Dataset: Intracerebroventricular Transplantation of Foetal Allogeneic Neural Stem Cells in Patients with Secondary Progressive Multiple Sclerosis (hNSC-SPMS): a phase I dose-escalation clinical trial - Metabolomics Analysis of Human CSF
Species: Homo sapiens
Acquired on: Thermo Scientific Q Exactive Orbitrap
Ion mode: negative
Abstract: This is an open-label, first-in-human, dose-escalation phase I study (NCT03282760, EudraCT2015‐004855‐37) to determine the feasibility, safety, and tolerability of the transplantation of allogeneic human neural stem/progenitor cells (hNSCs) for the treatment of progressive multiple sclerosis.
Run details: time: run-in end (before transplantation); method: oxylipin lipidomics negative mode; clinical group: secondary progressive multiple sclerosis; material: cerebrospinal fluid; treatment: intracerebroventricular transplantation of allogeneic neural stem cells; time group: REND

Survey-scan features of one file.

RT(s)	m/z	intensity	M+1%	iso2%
35	378.917	9.3e4	-	-
35	322.914	9.2e4	-	-
35	360.962	8.8e4	-	-
35	514.892	8.5e4	-	-
35	171.001	7.1e4	-	-
35	374.977	7.1e4	-	-
35	463.041	6.3e4	-	-
35	428.948	6.3e4	-	-
35	342.873	5.6e4	-	-
35	371.901	5.4e4	-	-
35	334.946	5.4e4	-	-
35	129.975	5.1e4	-	-
35	336.942	5.1e4	-	-
35	287.971	4.8e4	-	-
35	392.895	3.9e4	-	-
36	397.889	3.0e5	-	-
36	360.974	2.8e5	-	-
36	365.888	2.0e5	-	-
36	194.973	1.9e5	-	-
36	462.878	1.8e5	-	-
36	496.950	1.7e5	-	-
36	666.841	1.3e5	-	-
36	530.866	1.3e5	-	-
36	650.866	1.2e5	-	-
36	254.926	1.1e5	-	-
36	304.948	1.1e5	-	-
36	239.015	1.0e5	-	-
36	328.904	9.9e4	-	-
36	734.828	8.7e4	-	-
36	433.875	8.6e4	-	-
36	501.863	7.1e4	-	-
36	352.995	5.7e4	-	-
36	600.855	4.8e4	-	-
36	737.828	4.8e4	-	-
36	155.990	4.4e4	-	-
36	313.948	4.1e4	-	-
36	428.962	2.1e5	-	-
36	307.003	2.0e5	-	-
36	564.938	1.9e5	-	-
36	157.051	1.3e5	-	-
36	598.853	1.3e5	-	-
36	485.035	1.1e5	-	-
36	786.841	1.0e5	-	-
36	582.879	9.7e4	-	-
36	196.971	8.4e4	-	-
36	644.874	6.7e4	-	-
36	355.959	6.0e4	-	-
36	756.851	5.7e4	-	-
36	423.946	4.9e4	-	-
36	398.885	4.8e4	-	-
36	669.839	4.7e4	-	-
36	667.003	3.9e4	-	-
36	736.829	3.7e4	-	-
36	632.925	1.9e5	-	-
36	646.940	1.8e5	-	-
36	700.913	1.4e5	-	-
36	718.853	1.4e5	-	-
36	714.928	1.3e5	-	-
36	768.900	1.2e5	-	-
36	248.550	8.2e4	-	-
36	440.923	7.2e4	-	-
36	508.911	6.5e4	-	-
36	464.878	5.2e4	-	-
36	288.953	5.1e4	-	-
36	712.861	4.9e4	-	-
36	599.016	4.7e4	-	-
36	627.909	4.5e4	-	-
36	491.933	4.4e4	-	-
37	213.085	1.9e5	-	-
37	173.103	1.6e5	-	-
37	578.953	1.5e5	-	-
37	417.048	1.4e5	-	-
37	688.998	1.4e5	-	-
37	145.097	1.4e5	-	-
37	621.010	1.2e5	-	-
37	782.364	1.2e5	-	-
37	553.023	1.1e5	-	-
37	349.061	1.1e5	-	-
37	766.854	9.4e4	-	-
37	314.932	8.8e4	-	-
37	756.986	8.4e4	-	-
37	649.017	8.1e4	-	-
37	222.049	7.8e4	-	-
37	513.041	7.6e4	-	-
37	717.004	7.5e4	-	-
37	581.029	7.3e4	-	-
37	782.916	7.2e4	-	-
37	748.370	5.8e4	-	-
37	387.097	4.9e4	-	-
37	142.040	4.8e4	-	-
37	548.858	3.9e4	-	-
37	690.880	2.6e5	-	-
37	400.909	2.0e5	-	-
37	759.369	2.0e5	-	-
37	332.922	1.3e5	-	-
37	131.081	1.0e5	-	-
37	488.887	2.3e5	-	-
37	556.874	2.3e5	-	-
38	224.999	1.8e5	-	-
38	213.049	3.1e5	-	-
38	302.847	3.0e5	-	-
38	308.099	2.7e5	-	-
38	206.908	2.3e5	-	-
38	334.851	2.1e5	-	-
38	217.937	1.4e5	-	-
38	164.908	1.3e5	-	-
38	476.757	2.8e5	-	-
38	526.684	2.7e5	-	-
38	262.930	2.6e5	-	-
38	292.818	2.6e5	-	-
38	708.592	2.6e5	-	-
38	266.864	2.5e5	-	-
38	294.815	2.2e5	-	-
38	264.867	2.0e5	-	-
38	594.672	1.8e5	-	-
38	264.927	1.7e5	-	-
38	352.774	1.7e5	-	-
38	214.970	1.6e5	-	-
38	208.905	1.6e5	-	-
38	274.956	1.5e5	-	-
38	334.882	1.5e5	-	-
38	350.811	1.5e5	-	-
38	224.865	1.4e5	-	-
39	642.601	2.7e5	-	-
39	596.622	2.1e5	-	-
39	260.963	2.1e5	-	-
39	634.613	2.1e5	-	-
39	120.953	2.1e5	-	-
39	754.525	2.0e5	-	-
39	468.725	2.0e5	-	-
39	154.061	1.9e5	-	-
39	324.823	1.7e5	-	-
39	663.571	1.7e5	-	-
39	536.666	1.6e5	-	-
39	257.075	1.6e5	-	-
39	380.890	2.1e5	-	-
39	756.522	2.0e5	-	-
39	662.573	2.0e5	-	-
39	252.901	1.2e5	-	-
39	446.805	1.2e5	-	-
39	269.262	2.8e5	-	-
39	658.556	2.4e5	-	-
39	657.558	2.2e5	-	-
39	659.555	2.0e5	55	-
39	215.362	2.0e5	-	-
39	672.681	1.9e5	-	-
39	614.722	1.7e5	-	-
39	267.260	1.6e5	-	-
39	538.663	1.4e5	-	-
39	745.496	1.4e5	-	-
39	254.898	1.4e5	-	-
39	646.552	1.2e5	-	-
40	625.561	3.0e5	50	-
40	595.583	2.9e5	-	-
40	741.481	2.2e5	-	-
40	268.338	2.0e5	-	-
40	271.264	1.9e5	-	-
40	141.918	1.9e5	-	-
40	296.801	1.8e5	-	-
40	597.580	1.7e5	-	-
40	728.643	1.6e5	-	-
40	634.569	2.9e5	-	-
40	260.979	2.8e5	-	-
40	612.725	2.7e5	-	-
40	530.631	2.5e5	-	-
40	748.491	2.5e5	-	-
40	681.525	2.1e5	-	-
40	740.482	1.8e5	-	-
40	702.511	1.7e5	-	-
40	711.501	1.6e5	-	-
40	600.597	1.5e5	-	-
40	438.849	3.0e5	-	-
40	518.652	2.6e5	-	-
40	593.587	2.3e5	-	-
40	692.527	2.2e5	-	-
40	707.485	2.1e5	-	-
40	628.537	2.1e5	-	-
40	795.420	2.0e5	-	-
40	770.459	1.7e5	-	-
40	712.499	1.3e5	-	-
40	650.547	1.3e5	-	-
40	636.566	1.2e5	-	-
41	624.563	3.0e5	-	-
41	594.585	3.0e5	-	-
41	696.477	2.5e5	-	-
41	588.572	2.4e5	-	-
41	492.813	2.3e5	-	-
41	464.642	2.3e5	-	-
41	622.566	2.2e5	-	-
41	764.444	2.2e5	-	-
41	651.547	2.1e5	-	-
41	684.495	2.1e5	-	-
41	316.791	2.0e5	-	-
41	698.474	1.7e5	-	-
41	739.484	1.7e5	-	-
41	480.705	1.6e5	-	-
41	646.528	2.5e5	-	-
41	632.529	2.5e5	-	-
41	112.922	2.1e5	-	-
41	219.045	1.9e5	-	-
41	590.589	1.8e5	-	-
41	392.706	1.7e5	-	-
41	631.551	1.7e5	-	-
41	134.882	1.4e5	-	-
41	704.509	1.4e5	-	-
41	740.454	3.0e5	-	-
41	652.544	2.9e5	-	-
41	596.582	2.7e5	-	-
41	656.515	2.7e5	-	-
41	624.584	2.6e5	-	-
41	672.515	2.6e5	-	-
41	683.520	2.3e5	-	-
41	292.807	2.3e5	-	-
41	655.539	2.2e5	58	-
41	340.737	2.0e5	-	-
41	657.514	2.0e5	-	-
41	262.976	1.9e5	-	-
41	346.728	1.9e5	-	-
41	466.682	1.9e5	-	-
41	304.765	1.9e5	-	-
41	368.861	1.8e5	-	-
41	226.816	1.8e5	-	-
41	587.574	1.6e5	-	-
41	690.485	1.5e5	-	-
41	524.641	1.4e5	-	-
41	248.803	1.4e5	-	-
41	645.533	1.4e5	-	-
42	376.896	3.1e5	-	-
42	765.443	2.9e5	-	-
42	456.654	2.8e5	-	-
42	732.470	2.6e5	-	-
42	472.673	2.6e5	-	-
42	240.982	2.6e5	-	-
42	314.794	2.4e5	-	-
42	222.999	2.4e5	-	-
42	638.518	2.3e5	-	-
42	670.684	2.2e5	-	-
42	246.806	2.1e5	-	-
42	404.686	2.1e5	-	-
42	400.738	1.9e5	-	-
42	254.838	1.8e5	-	-
42	630.531	1.8e5	-	-
42	593.564	1.7e5	-	-
42	708.482	1.6e5	-	-
42	648.129	1.6e5	-	-
42	136.032	1.6e5	-	-
42	410.856	1.6e5	-	-
42	398.695	1.5e5	-	-
42	624.736	1.5e5	-	-
42	294.804	3.0e5	-	-
42	616.643	3.0e5	-	-
42	674.601	2.7e5	-	-
42	110.925	2.6e5	-	-
42	436.776	2.6e5	-	-
42	256.835	2.5e5	-	-
42	248.978	2.5e5	-	-
42	582.557	2.4e5	-	-
42	187.037	2.2e5	-	-
42	186.941	2.2e5	-	-
42	108.901	2.1e5	-	-
42	644.553	2.1e5	-	-
42	382.100	1.9e5	-	-
42	763.446	1.8e5	-	-
42	682.545	1.8e5	-	-
42	706.484	1.8e5	-	-
42	412.718	1.7e5	-	-
42	599.599	1.6e5	-	-
42	352.762	1.6e5	-	-
42	258.832	1.6e5	-	-
42	224.819	1.4e5	-	-
42	468.815	1.4e5	-	-
42	162.977	1.4e5	-	-
42	185.981	1.3e5	-	-
42	598.556	1.3e5	-	-
42	602.571	1.1e5	-	-
42	684.630	1.1e5	-	-
42	129.892	2.5e5	-	-
42	672.604	2.4e5	-	-
42	144.966	2.2e5	-	-
42	350.901	2.2e5	-	-
42	247.031	2.0e5	-	-
42	670.608	2.0e5	-	-
42	730.563	1.9e5	-	-
42	224.979	1.8e5	-	-
42	279.833	1.6e5	-	-
42	574.749	1.5e5	-	-
42	686.493	1.3e5	-	-
42	366.864	1.2e5	-	-
43	624.675	3.0e5	-	-
43	279.039	2.9e5	-	-
43	494.735	2.9e5	-	-
43	334.882	2.5e5	-	-
43	144.954	2.4e5	-	-
43	622.678	2.4e5	-	-
43	450.800	2.3e5	-	-
43	732.559	2.1e5	-	-
43	408.859	2.0e5	-	-
43	626.671	1.9e5	-	-
43	552.693	1.9e5	-	-
43	163.024	1.8e5	-	-
43	682.634	1.7e5	-	-
43	146.045	1.5e5	-	-
43	719.150	1.5e5	-	-
43	219.033	1.4e5	-	-
43	145.013	1.4e5	-	-
43	448.802	2.7e5	-	-
43	257.075	2.6e5	-	-
43	326.850	2.4e5	-	-
43	274.926	2.3e5	-	-
43	162.995	2.3e5	-	-
43	392.841	2.3e5	-	-
43	275.054	2.1e5	-	-
43	538.664	1.5e5	-	-
43	124.050	1.5e5	-	-
43	458.831	1.3e5	-	-
43	566.716	3.0e5	-	-
43	142.997	2.5e5	-	-
43	534.716	2.4e5	-	-
43	340.917	2.3e5	-	-
43	195.050	2.3e5	-	-
43	568.712	1.9e5	-	-
43	504.764	1.8e5	-	-
43	270.992	1.8e5	-	-
43	398.875	1.7e5	-	-
43	594.625	1.6e5	-	-
43	468.725	1.5e5	-	-
43	632.707	1.5e5	-	-
43	663.571	1.3e5	-	-
43	132.055	1.2e5	-	-
43	218.934	1.2e5	-	-
43	518.786	1.2e5	-	-
44	700.560	2.2e5	-	-
44	226.965	2.1e5	-	-
44	149.044	2.0e5	-	-
44	416.802	1.9e5	-	-
44	516.789	1.8e5	-	-
44	342.913	1.7e5	-	-
44	364.878	1.7e5	-	-
44	283.103	1.6e5	-	-
44	148.051	1.6e5	-	-
44	282.958	1.5e5	-	-
44	400.872	1.4e5	-	-
44	172.940	1.4e5	-	-
44	176.009	1.3e5	-	-
44	131.033	2.9e5	-	-
44	540.751	2.9e5	-	-
44	656.668	2.7e5	-	-
44	600.707	2.4e5	-	-
44	480.795	2.3e5	-	-
44	215.361	2.3e5	-	-
44	120.055	2.0e5	-	-
44	542.749	2.0e5	-	-
44	538.754	1.9e5	-	-
44	422.836	1.8e5	-	-
44	213.049	1.7e5	-	-
44	424.834	1.6e5	-	-
44	596.712	1.5e5	-	-
44	484.790	1.4e5	-	-
44	716.624	1.3e5	-	-
44	240.929	1.3e5	-	-
44	171.027	1.2e5	-	-
44	300.885	8.6e4	-	-
44	482.792	2.9e5	-	-
44	109.039	2.6e5	-	-
44	130.040	2.6e5	-	-
44	207.050	2.4e5	-	-
44	151.060	2.2e5	-	-
44	187.097	2.0e5	-	-
44	658.666	1.9e5	-	-
44	115.039	1.9e5	-	-
44	271.017	1.7e5	-	-
44	232.897	1.5e5	-	-
44	608.736	1.2e5	-	-
44	134.035	1.2e5	-	-
45	150.066	2.2e5	-	-
45	199.018	1.9e5	-	-
45	201.034	1.9e5	-	-
45	281.036	8.0e4	-	-
45	767.438	7.7e4	-	-
45	234.859	1.6e5	-	-
45	236.856	1.3e5	-	-
45	121.039	1.0e5	-	-
45	176.900	8.7e4	-	-
45	100.932	1.4e5	-	-
45	130.943	1.4e5	-	-
46	318.899	1.2e5	-	-
46	162.892	1.1e5	-	-
46	312.901	9.0e4	-	-
46	316.898	8.4e4	-	-
46	315.900	8.2e4	-	-
46	234.868	6.9e4	-	-
46	355.893	6.5e4	-	-
46	160.892	7.4e4	-	-
46	164.895	4.5e4	-	-
47	180.066	1.1e5	-	-
47	274.896	9.3e4	-	-
47	120.954	8.9e4	-	-
47	240.969	8.2e4	-	-
47	322.826	7.2e4	-	-
47	332.855	6.7e4	-	-
